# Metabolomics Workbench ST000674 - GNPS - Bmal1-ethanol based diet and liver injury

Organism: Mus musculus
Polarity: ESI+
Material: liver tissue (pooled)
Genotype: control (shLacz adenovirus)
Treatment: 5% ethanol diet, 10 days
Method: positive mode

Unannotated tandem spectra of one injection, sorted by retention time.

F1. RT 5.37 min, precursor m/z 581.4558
301.213	11
325.197	4
413.309	5
451.195	5
452.199	7
508.262	5
508.290	6
528.478	13
536.464	4
546.502	16
563.451	22
564.327	35
564.426	15
581.455	100

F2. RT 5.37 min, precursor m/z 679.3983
59.063	16
184.074	14
185.076	6
340.364	2
617.181	6
618.185	20
619.114	2
619.184	100
621.322	3
621.365	3
649.177	4
661.484	3
677.263	4

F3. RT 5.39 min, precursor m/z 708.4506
88.114	100
197.081	14
298.216	12
567.437	29
593.506	17
616.168	17
617.175	51
617.199	15
619.161	9
621.349	38
648.169	44
649.506	25
691.393	27
691.503	10

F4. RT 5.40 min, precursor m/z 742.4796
184.072	2
361.277	6
382.215	6
429.381	3
599.501	100
601.459	5
601.515	12
638.164	5
725.510	8

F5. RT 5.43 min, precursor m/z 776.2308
223.063	9
267.000	9
281.051	25
297.082	8
341.018	21
355.070	53
371.102	55
389.114	4
429.088	30
445.120	31
503.108	20
519.137	8
741.195	22
776.232	100

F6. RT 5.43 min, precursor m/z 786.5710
184.073	7
311.258	4
313.274	16
337.273	14
339.291	7
513.308	2
575.502	35
593.514	6
600.509	3
601.514	32
645.488	100
728.524	2

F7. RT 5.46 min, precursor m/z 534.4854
88.077	15
88.115	100
102.133	3
165.090	6
363.175	3
369.017	4
397.042	12
429.369	5
439.126	21
447.381	18
516.486	3
517.244	10
517.419	3

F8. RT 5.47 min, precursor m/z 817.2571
59.064	8
179.110	2
219.176	3
339.291	2
340.289	2
363.287	3
364.302	1
628.526	1
641.505	12
674.533	4
800.506	1
800.524	2
800.552	1
817.254	100

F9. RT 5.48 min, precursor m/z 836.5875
165.091	22
184.075	11
269.229	5
287.238	9
339.289	41
361.271	9
429.369	24
515.321	10
623.506	10
625.523	13
643.528	30
650.523	4
651.529	100
778.535	66

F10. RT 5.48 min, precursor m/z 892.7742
165.091	57
389.304	4
429.373	100
446.400	21
613.513	3
614.520	5
615.525	15
761.577	3
762.574	12
874.628	5
875.560	4
892.771	39

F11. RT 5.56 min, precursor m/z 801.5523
203.143	10
219.174	100
220.146	3
566.358	2
672.397	2
728.462	9
784.522	38
801.548	54

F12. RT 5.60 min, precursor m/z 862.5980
184.073	13
602.525	6
649.529	2
669.548	3
677.544	6
775.565	3
804.554	100
862.590	58

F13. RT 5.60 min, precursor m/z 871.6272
88.077	1
88.114	15
184.072	2
573.492	1
599.502	1
611.541	17
650.550	1
754.529	2
754.543	1
784.541	2
811.505	1
812.484	2
854.615	1
871.627	100

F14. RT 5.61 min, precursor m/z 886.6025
100.110	2
102.128	2
103.088	8
575.501	2
626.513	5
701.548	7
755.563	3
804.509	2
804.545	3
809.593	2
826.542	3
828.547	21
828.614	2
886.606	100

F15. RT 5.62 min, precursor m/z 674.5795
253.194	7
271.209	9
313.278	12
335.238	14
337.280	9
353.248	76
371.258	96
389.270	100
614.177	27
616.179	16
639.499	39
657.496	8
657.537	12
674.570	68

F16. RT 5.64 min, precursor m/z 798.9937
124.999	6
184.073	100
327.289	7
599.487	3
613.518	61
614.523	20
614.552	3
615.500	8
621.481	4
739.484	4
739.495	4

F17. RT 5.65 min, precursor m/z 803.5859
184.073	16
185.077	2
203.143	2
219.175	100
220.178	79
221.181	20
620.474	8
730.469	4
730.542	2
744.461	10
780.560	3
786.531	31

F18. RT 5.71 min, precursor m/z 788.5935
184.074	22
577.518	13
647.501	28
730.537	100
754.537	3
755.541	2
788.596	50

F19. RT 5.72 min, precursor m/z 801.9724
184.073	18
203.144	3
219.175	100
220.178	7
619.469	4
743.455	3
780.552	3
781.567	5
782.562	2
784.524	12
785.532	3

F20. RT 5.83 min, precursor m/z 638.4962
175.110	2
263.201	4
273.185	2
291.201	7
335.182	3
365.234	100
509.172	5
509.191	5
565.243	4
603.521	4
621.311	33
621.472	100
638.499	55

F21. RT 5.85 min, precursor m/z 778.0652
146.982	9
184.074	100
185.077	8
573.490	16
577.519	7
595.470	71
719.462	86
756.553	70
757.556	87
758.562	50

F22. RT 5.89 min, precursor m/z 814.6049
184.074	9
339.290	7
341.306	5
342.309	6
343.313	3
603.534	13
627.534	12
628.537	18
629.541	100
673.511	3
756.554	58

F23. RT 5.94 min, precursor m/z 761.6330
184.074	45
185.077	5
186.080	3
620.472	4
703.574	100

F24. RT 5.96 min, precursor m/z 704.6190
86.098	3
125.001	7
184.073	100
185.076	44
686.568	12
702.326	3

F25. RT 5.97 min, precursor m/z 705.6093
125.001	3
184.074	100
185.077	41
186.078	18
687.571	6

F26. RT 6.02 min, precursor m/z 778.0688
184.073	76
185.073	7
573.472	6
573.491	11
595.471	57
623.503	8
635.504	9
636.505	100
637.508	56
719.466	86
756.556	84
757.549	4
757.569	5

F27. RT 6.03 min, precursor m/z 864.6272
184.073	13
806.569	100

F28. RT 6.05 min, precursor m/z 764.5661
337.275	11
339.291	3
623.502	100

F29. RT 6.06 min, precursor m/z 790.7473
184.073	12
369.352	20
404.389	8
605.541	2
647.500	4
648.506	6
649.515	100
756.552	9
757.556	8
782.567	9

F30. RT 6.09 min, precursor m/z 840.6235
184.073	16
655.557	5
782.568	100

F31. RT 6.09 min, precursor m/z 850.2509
223.064	4
266.999	7
281.051	12
297.083	4
341.018	13
355.070	48
371.100	33
429.088	15
445.119	19
503.108	6
519.142	3
665.552	4
815.211	16
850.247	100

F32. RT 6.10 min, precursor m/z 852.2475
281.053	6
341.017	6
355.070	23
356.070	10
357.068	16
371.101	15
372.103	8
373.099	11
429.091	5
431.088	8
447.114	8
794.561	7
817.211	15
852.249	100

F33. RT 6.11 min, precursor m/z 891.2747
184.072	13
629.544	21
630.543	6
630.567	5
631.568	50
650.528	16
807.567	22
808.553	35
808.587	29
808.617	11
832.575	15
833.583	100
882.507	8
891.275	52

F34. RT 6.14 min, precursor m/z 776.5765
184.074	13
635.504	56
776.573	100

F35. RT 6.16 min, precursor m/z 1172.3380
184.074	8
732.553	44
733.555	7
806.570	100
807.570	18

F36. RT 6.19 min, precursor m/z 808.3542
86.098	2
125.000	6
184.073	100
185.076	47
186.078	21
805.984	8

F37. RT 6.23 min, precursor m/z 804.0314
184.073	62
185.075	4
621.483	5
745.476	5
758.570	45
759.568	3
782.569	74
783.569	100
784.575	39

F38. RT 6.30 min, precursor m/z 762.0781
124.999	4
184.073	100
185.077	39
186.078	33
187.082	6
758.571	5

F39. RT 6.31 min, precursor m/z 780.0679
184.074	55
185.076	6
597.486	5
624.509	7
625.510	5
721.479	6
758.570	62
759.572	100
760.575	49
761.581	3

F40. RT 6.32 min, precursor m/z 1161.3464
184.075	12
758.569	79
759.568	17
780.556	3
781.549	3
782.570	100
783.565	14
804.551	4
805.552	5
806.563	16
806.593	5
807.588	6
1161.329	6
1161.357	4

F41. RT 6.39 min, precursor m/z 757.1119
125.001	3
184.073	100
185.073	8
575.497	4
599.510	14
601.507	6
740.522	25
755.136	2

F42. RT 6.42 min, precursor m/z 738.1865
313.275	12
314.274	5
575.505	60
576.502	71
577.510	42
597.491	24
599.505	47
600.505	59
601.510	22
695.468	9
716.525	49
717.526	100
718.520	26
718.546	22

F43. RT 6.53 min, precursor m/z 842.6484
184.073	13
657.576	2
784.585	100

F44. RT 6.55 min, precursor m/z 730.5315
184.073	14
575.502	43
589.511	5
589.535	1
730.537	100

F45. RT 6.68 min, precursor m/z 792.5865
184.074	24
365.305	5
651.533	100
734.571	3

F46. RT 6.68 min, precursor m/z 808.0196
125.001	3
184.074	100
185.075	5
805.985	3

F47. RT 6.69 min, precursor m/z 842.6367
184.073	16
657.575	10
701.550	7
784.584	100
810.610	5

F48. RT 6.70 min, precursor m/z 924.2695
223.063	2
266.982	1
266.999	2
267.012	1
281.053	10
341.018	14
355.069	34
371.101	39
429.084	27
445.110	11
445.130	3
889.202	4
889.240	9
924.265	100

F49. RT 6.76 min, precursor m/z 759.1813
184.073	100
185.075	13
735.573	2
757.140	3

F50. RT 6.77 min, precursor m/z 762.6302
86.098	3
125.001	8
184.073	100
185.076	57
186.078	32
760.150	8

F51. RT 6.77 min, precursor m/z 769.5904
184.074	26
185.077	2
627.535	5
628.539	63
760.586	100
761.589	88
762.590	6

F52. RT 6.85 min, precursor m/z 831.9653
125.000	4
184.072	100
185.075	18
323.064	9
367.196	6
760.594	36
786.607	17
810.589	23
810.602	31
810.617	44
811.582	34
811.608	75
812.605	42

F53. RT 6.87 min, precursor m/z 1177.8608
184.071	14
760.584	100
761.559	8
761.586	36
762.604	7
782.577	6
786.578	10
787.587	5
808.576	7
810.579	8
810.614	5
834.607	55
835.600	15
835.622	10

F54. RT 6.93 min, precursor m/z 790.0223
125.000	4
184.073	100
185.077	35
186.078	28
187.081	4
649.525	7

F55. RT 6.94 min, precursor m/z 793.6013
651.535	15
652.536	100

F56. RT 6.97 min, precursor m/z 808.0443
124.998	2
184.074	62
185.076	6
186.077	2
604.539	3
625.513	5
652.541	10
749.507	6
786.597	80
787.602	100
788.600	41

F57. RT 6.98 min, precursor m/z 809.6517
146.980	4
184.074	100
185.078	8
604.545	6
625.516	8
626.519	31
654.547	6
749.503	5
750.512	42
786.596	22

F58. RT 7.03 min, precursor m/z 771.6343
341.305	3
342.309	6
343.312	5
344.314	2
628.537	26
629.541	22
630.543	100

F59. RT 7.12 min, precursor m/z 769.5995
341.306	10
342.310	10
627.535	14
628.536	100

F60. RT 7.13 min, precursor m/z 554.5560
252.267	2
253.272	4
254.276	2
264.269	24
265.272	44
266.276	22
282.278	3
283.283	5
284.284	3
506.522	3
518.521	9
534.527	3
536.531	100
